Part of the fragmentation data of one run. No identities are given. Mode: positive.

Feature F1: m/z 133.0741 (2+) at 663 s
strong (>30%): 91.059 90.056
medium (5-30%): 76.040 87.064
weak (<5%): 115.070 88.059 116.054 87.056 87.100

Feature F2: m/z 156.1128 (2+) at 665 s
strong (>30%): 110.072
medium (5-30%): 83.061 93.045 95.061
weak (<5%): 82.053 56.050 81.045 68.050

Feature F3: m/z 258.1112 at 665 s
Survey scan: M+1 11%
strong (>30%): 104.107 258.111
medium (5-30%): 86.097 125.000 98.985 60.082 184.073 71.074
weak (<5%): 169.061 95.061

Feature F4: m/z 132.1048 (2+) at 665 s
strong (>30%): 90.056
weak (<5%): 87.056 114.066 86.061 115.051

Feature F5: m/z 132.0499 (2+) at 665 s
strong (>30%): 90.056
weak (<5%): 87.056 114.067 86.061 115.050 86.097 68.050

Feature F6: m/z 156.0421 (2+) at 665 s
strong (>30%): 110.072
medium (5-30%): 83.061 93.045 95.061
weak (<5%): 82.053 56.050 81.046 68.050

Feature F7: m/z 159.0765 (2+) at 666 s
strong (>30%): 159.077
medium (5-30%): 113.071 83.061 72.045 84.045
weak (<5%): 111.075 72.081 96.045 79.606 107.872 76.255 87.007 56.050 73.093 79.727 73.229 76.236 73.116 95.483 54.124 86.978 155.260 76.446 76.298 73.304 83.188 73.138 121.775 96.215 79.600 155.011 70.162 76.231 70.273 124.698 70.268

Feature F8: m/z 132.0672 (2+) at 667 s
strong (>30%): 90.056
weak (<5%): 87.056 114.067 115.050

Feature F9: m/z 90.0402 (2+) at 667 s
strong (>30%): 83.020 79.450 73.001 73.017 105.152 86.355 72.996 107.867 79.362 79.337 70.689 58.931 76.019 72.969 81.553 70.048 79.478 73.012 83.014 72.945 71.749 63.318 73.123 62.169

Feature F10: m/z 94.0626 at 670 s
strong (>30%): 94.062 78.984
medium (5-30%): 78.989 79.019 78.959 79.037 79.058

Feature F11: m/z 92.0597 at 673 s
strong (>30%): 92.060 78.800 78.867 82.314 82.341
medium (5-30%): 86.125 78.598 82.779 64.410 69.479 70.689

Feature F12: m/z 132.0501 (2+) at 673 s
strong (>30%): 90.056
weak (<5%): 87.056 114.067 86.097 115.051 86.061

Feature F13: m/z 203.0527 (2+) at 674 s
strong (>30%): 203.053
medium (5-30%): 114.055
weak (<5%): 56.050 129.139 102.056 84.081 186.076 86.061 157.097 70.066 132.066 130.086 75.545 112.113 107.879 142.086 78.862 184.612 94.604 86.361 64.414 109.736 78.631 72.433 133.272 82.331 121.783 69.850 220.308 103.117 53.219 77.762 121.856 78.940 52.382

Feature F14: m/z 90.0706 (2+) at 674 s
strong (>30%): 78.943 86.283 77.939 107.874 75.622 82.494 86.311 69.597 94.679 78.924 75.679 86.316 78.933 99.493 86.413 79.083 82.513 79.035 64.260 78.948 72.526 94.691 94.847 82.519 82.488 58.933 109.817 75.644 82.505 75.627 78.998 94.813 95.778 82.608 86.357 79.019

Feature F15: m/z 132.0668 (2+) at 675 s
strong (>30%): 90.056
weak (<5%): 87.056 114.067 115.050 86.097 72.045

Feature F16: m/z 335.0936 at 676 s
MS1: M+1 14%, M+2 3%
strong (>30%): 335.095
medium (5-30%): 173.092
weak (<5%): 95.061 317.085 74.990

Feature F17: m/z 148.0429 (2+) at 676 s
strong (>30%): 88.040
medium (5-30%): 148.043 74.007 120.012 70.030
weak (<5%): 102.001 84.045 86.061 131.054

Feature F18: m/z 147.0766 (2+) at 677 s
strong (>30%): 84.045 130.050
medium (5-30%): 88.040 147.076 56.050 101.071
weak (<5%): 123.965 112.040 102.056 64.928 70.030 60.045 96.224 86.362 79.302 76.082 85.029

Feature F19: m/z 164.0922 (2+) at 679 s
strong (>30%): 117.055
medium (5-30%): 146.081 72.045 164.093 90.056 100.025 57.034 104.071
weak (<5%): 117.083 128.072 118.080 86.060 61.029 88.065 79.184 75.847 75.897 82.699 154.532 74.061 118.035 99.053 107.868 110.217 75.811 70.689 86.578

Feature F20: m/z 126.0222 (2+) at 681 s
strong (>30%): 126.022 108.012
weak (<5%): 108.996 82.408 84.045 86.360 107.877

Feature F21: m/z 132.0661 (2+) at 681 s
strong (>30%): 90.056
medium (5-30%): 86.097 72.045
weak (<5%): 86.061 87.056 114.067 114.055 85.029 68.050 115.051

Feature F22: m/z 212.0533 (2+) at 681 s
strong (>30%): 212.054 58.066 72.082 123.011 90.092
medium (5-30%): 88.076 140.034 59.050 168.070 112.040

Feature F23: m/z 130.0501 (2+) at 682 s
strong (>30%): 84.045 130.050
weak (<5%): 56.050 85.029 102.055 84.081

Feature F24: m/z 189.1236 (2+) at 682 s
strong (>30%): 84.081 129.102 189.123
medium (5-30%): 130.086 147.113 172.097 126.092 171.113
weak (<5%): 153.102 67.055 56.050 101.108 88.040 148.060 148.004 100.076 85.066 107.865 153.759

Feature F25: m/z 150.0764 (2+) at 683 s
strong (>30%): 132.066 72.045
medium (5-30%): 114.055 85.029 56.050 150.076 104.053 60.045 61.011 133.032
weak (<5%): 88.040 73.029 76.002 104.071 122.008 102.056 84.045 86.351 86.060 115.040 90.044 69.035 77.932 58.030 79.036 75.649 86.313 96.045 61.029

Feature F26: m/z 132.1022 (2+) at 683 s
strong (>30%): 90.056
medium (5-30%): 86.097 72.045 86.061
weak (<5%): 87.056 114.066 114.056 85.029 68.050 115.050 60.045

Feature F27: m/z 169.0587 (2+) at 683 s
strong (>30%): 151.048 152.071 152.032
medium (5-30%): 134.060 169.058
weak (<5%): 128.018 153.735 100.076 184.452 72.514 78.912 78.953 82.455 78.958 86.243 79.034 79.102 78.937 79.001 86.344 72.606 75.643 82.540 72.445 75.592 86.333 77.808 66.948 78.832 82.482 99.357 121.766 153.512 75.587 124.037 78.906

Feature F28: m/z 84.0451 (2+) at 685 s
strong (>30%): 84.045 56.050
weak (<5%): 73.013 70.004 72.526 79.497 95.549 70.104 96.215 72.985 102.565 76.075 76.302 80.086 70.117 76.021 76.053 70.189 99.157 55.627 75.990 52.572 70.294 70.273 56.759 57.325

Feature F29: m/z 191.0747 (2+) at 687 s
strong (>30%): 131.054 85.048 130.050 84.045
medium (5-30%): 149.064 173.064 84.082 155.053 103.059 148.061 102.056
weak (<5%): 145.070 154.316 72.530 94.748 129.102 131.108 72.465 191.072 90.382 75.678 78.974 86.318 107.871 70.694 56.050 82.573 79.035 69.602 77.937 132.308 79.094 79.100 72.434 173.200 75.730

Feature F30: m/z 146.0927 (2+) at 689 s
strong (>30%): 146.092 87.045
medium (5-30%): 86.061 104.071 60.056 128.082
weak (<5%): 111.056 69.034 129.066 60.082 128.071 94.178 56.050 78.558 78.621 132.709 78.493 103.802 85.789 85.795 107.867 117.055 85.919 82.130 85.880 83.061 78.598 82.027 86.355 75.191 94.148 135.624 58.930 78.460 78.541 147.813

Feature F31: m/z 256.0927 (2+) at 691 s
strong (>30%): 110.072 256.093 156.077 210.087
medium (5-30%): 238.082 83.061 93.045 73.029 192.077 101.024
weak (<5%): 95.061 55.019 79.634 79.688 56.050 76.269

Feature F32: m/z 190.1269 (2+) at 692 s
strong (>30%): 130.050 84.045
medium (5-30%): 148.061 84.081 173.092 102.055 85.085 190.127 154.050 130.106 127.087 172.060 144.065 56.050
weak (<5%): 86.061 129.102 131.090 130.086 148.116 126.055 172.116 100.076 147.112 144.114 127.096

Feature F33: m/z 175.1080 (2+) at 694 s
strong (>30%): 115.087 84.045 70.066 157.061 158.081 129.066 130.050 83.061
medium (5-30%): 56.050 175.107 157.097 116.071 111.056 68.050 139.087 112.076 71.050 102.055 133.097
weak (<5%): 74.024 139.050 85.029 114.056 88.077 148.061 158.045 60.045 86.370 112.040 97.077 98.061 97.040 78.842 54.124 78.924 79.014

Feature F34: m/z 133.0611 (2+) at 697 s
strong (>30%): 74.024 87.056
medium (5-30%): 88.040 116.035 133.061 91.059
weak (<5%): 79.182 72.699 75.847 79.247 154.429 86.352 82.741 110.141 78.955 86.627 82.809 75.937 79.152 82.657 107.865 58.929 86.555 82.720 79.146

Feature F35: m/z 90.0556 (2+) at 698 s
strong (>30%): 90.056 72.082
medium (5-30%): 72.045 75.706 79.047 79.036 79.144 58.931 79.079 79.051 72.586 82.586 64.409 79.032 79.163 82.707 82.581 86.380 107.870
weak (<5%): 99.575 79.644 70.473

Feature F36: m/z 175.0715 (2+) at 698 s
strong (>30%): 115.087 175.072 70.066 157.061 84.045 158.081
medium (5-30%): 130.050 157.097 129.066 116.071 83.061 56.050 111.056 139.087 112.076 71.050 68.050 133.097
weak (<5%): 102.055 74.024 139.050 60.045 148.061 88.076 114.056

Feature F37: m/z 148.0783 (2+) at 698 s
strong (>30%): 84.045 130.050 102.055
medium (5-30%): 56.050
weak (<5%): 85.029

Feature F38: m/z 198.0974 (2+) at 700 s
strong (>30%): 91.040 163.060 85.029 145.050 61.029 127.039 97.029
medium (5-30%): 73.029 58.066 78.983
weak (<5%): 140.143 79.048 86.398 78.963 75.722 78.979 90.388 133.287 96.044 86.318 86.301 104.454 75.642 82.579 198.097 99.391 86.330 58.933 90.364 82.590 90.394 90.598 64.413 75.665 82.513 72.662

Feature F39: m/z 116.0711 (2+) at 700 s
strong (>30%): 70.066 116.071 72.045
medium (5-30%): 98.061 56.050 88.076
weak (<5%): 86.061 99.045 75.319 68.050 85.938 69.034 78.628 82.161 78.582 85.885 89.924 107.881 109.391 82.211 85.991 85.857 78.557 58.935 132.746 121.786 78.527 90.037 82.111 82.086 94.256 72.151 78.633 66.552 114.325 78.577

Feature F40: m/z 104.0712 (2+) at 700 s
strong (>30%): 87.045 86.061
medium (5-30%): 69.034 104.071 58.066
weak (<5%): 68.050 96.224 72.549 72.492 99.958 78.908 63.393 78.913 79.068 72.413 78.888 78.844 78.874 75.743 82.392 75.610 77.939 72.419 58.934 115.736 58.813

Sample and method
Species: Homo sapiens
MS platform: Thermo Q Exactive HF hybrid Orbitrap
Study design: Global polar stool metabolomics in children at high risk of peanut allergy, comparing those who developed peanut allergy with those who stayed tolerant. Stool was sampled in infancy and again in mid-childhood from the same children.
Run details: clinical group: peanut allergic; material: feces; allergic infant: Allergic 8 yrs; chromatography: HILIC; SeQuant ZIC-pHILIC (150 x 2.1 mm,5um)
Title: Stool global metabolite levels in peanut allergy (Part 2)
